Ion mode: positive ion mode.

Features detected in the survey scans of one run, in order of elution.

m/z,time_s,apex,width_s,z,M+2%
182.994,661,1.4e1,4,-,-
130.010,662,1.1e1,7,-,-
430.900,662,1.0e1,7,-,-
100.011,662,9.1e0,8,-,-
154.988,662,1.7e1,4,-,-
165.992,663,1.0e1,7,-,-
184.985,664,2.8e1,8,-,-
130.970,664,2.7e1,40,-,-
115.969,664,2.3e1,5,-,-
113.967,665,4.9e1,21,-,-
130.970,665,2.7e1,40,-,-
112.966,665,1.3e1,6,-,-
355.291,666,1.9e1,3,-,-
154.993,666,1.0e1,3,-,-
368.155,666,2.7e1,4,-,-
184.990,666,2.3e1,5,-,-
732.306,666,1.6e1,4,-,-
696.427,666,1.6e1,4,1,-
186.967,667,3.3e1,4,-,-
499.333,667,1.7e1,5,-,-
112.522,667,1.4e1,5,-,-
141.000,668,1.7e1,10,-,-
159.971,668,1.2e1,4,-,-
101.076,668,1.1e1,6,-,-
141.963,669,3.5e1,5,-,-
111.988,669,1.4e1,5,-,-
100.014,669,1.0e1,7,-,-
982.052,669,9.1e0,5,-,-
1309.046,670,1.0e1,3,-,-
130.011,670,1.4e1,8,-,-
981.781,670,1.0e1,5,-,-
469.242,671,2.6e1,5,-,-
143.962,671,1.8e1,8,-,-
115.970,671,2.9e1,7,-,-
527.244,671,2.0e1,3,-,-
141.960,672,2.9e1,4,-,-
140.995,672,1.6e1,3,-,-
112.963,673,1.6e1,6,-,-
171.995,673,1.1e1,4,-,-
154.992,673,1.0e1,5,-,-
241.886,673,1.2e1,5,-,-
1352.389,675,1.6e1,4,-,-
1352.746,675,2.1e1,6,-,-
1015.050,675,2.1e1,5,-,-
1015.295,675,1.8e1,3,-,-
1358.432,675,1.1e1,3,-,-
1032.501,675,9.1e0,5,-,-
115.966,676,2.3e1,17,-,-
1353.414,676,1.8e1,3,-,-
1018.560,676,1.3e1,5,2,-
1028.268,676,1.1e1,4,-,-
1357.404,676,9.1e0,4,-,-
523.354,676,2.7e1,2,-,-
1353.077,676,2.3e1,4,-,-
1014.807,676,2.1e1,5,-,-
184.997,676,2.0e1,4,-,-
581.283,676,1.7e1,3,-,-
141.963,677,3.7e1,8,-,-
186.967,677,3.3e1,7,-,-
1018.804,677,2.1e1,5,2,-
575.255,677,1.1e1,3,-,-
243.891,677,1.0e1,6,-,-
288.631,677,2.3e1,5,-,-
547.299,677,1.4e1,4,-,-
278.632,677,1.4e1,3,-,-
165.989,677,1.1e1,5,-,-
289.140,677,9.1e0,4,-,-
412.215,678,2.6e1,5,-,-
619.255,678,3.0e1,3,-,-
128.958,679,2.6e1,2,-,-
638.202,679,2.3e1,3,-,-
596.316,680,5.2e1,7,-,-
111.522,680,3.5e1,27,-,-
562.288,680,2.8e1,5,-,-
601.268,680,2.7e1,5,-,-
634.203,680,2.6e1,9,-,-
1149.523,680,1.7e1,5,-,-
336.275,681,2.3e1,4,-,-
1147.536,681,1.2e1,3,1,-
631.204,681,9.1e0,3,-,-
617.247,681,1.9e1,3,-,-
286.124,681,1.9e1,3,2,-
515.327,682,3.4e1,6,-,-
561.403,682,2.6e1,4,-,-
547.380,682,2.6e1,3,-,-
130.012,682,1.3e1,9,-,-
440.273,682,1.1e1,4,-,-
453.253,682,8.7e0,6,-,-
140.999,682,1.6e1,5,-,-
269.184,682,1.1e1,5,-,-
569.242,683,4.6e1,5,-,-
542.277,683,3.4e1,3,-,-
243.213,683,2.7e1,5,-,-
553.287,683,2.2e1,5,-,-
309.212,683,2.0e1,5,-,-
406.187,683,1.6e1,6,-,-
651.173,683,9.1e0,3,-,-
145.934,683,9.1e0,7,-,-
543.275,683,4.5e1,4,-,-
336.266,683,1.7e1,5,-,-
186.961,684,2.5e1,5,-,-
337.281,684,3.2e1,4,-,-
113.018,684,1.6e1,18,-,-
128.955,685,3.3e1,27,-,-
141.989,685,1.9e1,6,-,-
184.990,685,2.7e1,8,-,-
143.965,686,2.3e1,13,-,-
141.961,687,3.5e1,3,-,-
243.897,687,9.1e0,6,-,-
100.012,687,8.7e0,12,-,-
158.004,688,2.2e1,4,-,-
275.205,689,1.8e1,5,-,-
293.225,689,1.0e1,6,-,-
333.252,690,2.0e1,4,-,-
169.984,690,1.0e1,5,-,-
139.990,690,3.1e1,6,-,-
113.017,690,2.0e1,4,-,-
558.170,690,1.1e1,4,-,-
141.965,691,3.4e1,5,-,-
111.986,691,1.9e1,7,-,-
505.259,691,1.0e1,4,-,-
487.255,691,3.3e1,7,-,-
469.234,692,2.1e1,5,-,-
507.275,692,4.9e1,6,-,-
100.015,692,9.1e0,18,-,-
144.988,693,9.1e0,5,-,-
113.967,694,4.8e1,81,1,-
117.965,694,1.1e1,11,-,-
563.205,694,9.1e0,5,-,-
184.991,695,2.4e1,3,-,-
311.039,695,1.5e1,2,-,-
498.317,695,1.5e1,3,-,-
387.262,696,2.1e1,5,-,-
159.973,696,1.1e1,4,-,-
405.270,696,3.2e1,3,-,-
115.968,696,2.6e1,12,-,-
165.990,696,1.9e1,4,-,-
424.289,696,1.0e1,5,-,-
423.275,697,3.4e1,6,-,-
539.301,697,1.9e1,5,-,-
553.299,697,1.9e1,4,-,-
243.216,697,1.8e1,4,-,-
635.211,697,1.2e1,5,-,-
568.242,697,5.4e1,3,1,-
546.373,697,4.7e1,3,-,-
497.314,697,4.6e1,5,-,-
515.330,697,2.5e1,5,-,-
184.987,697,2.4e1,5,-,-
542.271,697,1.8e1,2,-,-
534.341,697,1.0e1,4,-,-
560.381,698,4.8e1,3,-,-
543.278,698,3.9e1,3,2,-
113.017,698,1.9e1,26,-,-
635.199,698,1.1e1,4,-,-
110.022,698,3.0e1,9,-,-
101.074,698,1.3e1,11,-,-
579.289,700,4.9e1,7,-,-
143.965,700,2.7e1,4,-,-
313.273,701,1.8e1,3,-,-
677.364,701,9.1e0,5,-,-
356.152,701,1.9e1,5,-,-
102.010,701,1.1e1,3,-,-
140.998,702,2.4e1,10,-,-
130.973,702,2.3e1,7,-,-
331.294,702,1.5e1,4,-,-
672.427,702,1.2e1,5,-,-
111.982,702,1.1e1,4,-,-
143.961,703,2.4e1,3,-,-
184.990,704,3.3e1,5,-,-
112.519,704,2.4e1,14,-,-
154.995,704,1.2e1,5,-,-
141.967,705,4.4e1,7,-,-
241.888,705,1.9e1,3,-,-
141.991,706,1.7e1,7,-,-
1114.811,706,9.1e0,4,-,-
1103.075,707,1.5e1,5,-,-
223.992,707,1.1e1,8,-,-
169.984,707,1.3e1,3,-,-
100.012,707,1.2e1,7,-,-
128.952,708,2.0e1,6,-,-
165.990,708,1.3e1,10,-,-
101.070,708,1.2e1,4,-,-
130.969,708,2.5e1,9,-,-
522.291,708,2.4e1,4,-,-
158.005,708,2.1e1,5,-,-
1103.559,708,1.3e1,4,-,-
145.952,709,1.2e1,3,-,-
130.012,709,1.0e1,4,-,-
149.961,710,9.1e0,5,-,-
186.969,711,3.4e1,6,-,-
141.004,711,1.4e1,5,-,-
115.967,711,2.5e1,16,-,-
184.993,712,3.2e1,8,-,-
143.965,713,3.4e1,18,-,-
496.340,713,3.1e1,5,-,-
169.985,713,1.1e1,7,-,-
705.507,714,9.1e0,5,-,-
704.514,715,2.3e1,5,-,-
158.007,715,1.8e1,9,-,-
507.268,715,1.1e1,4,-,-
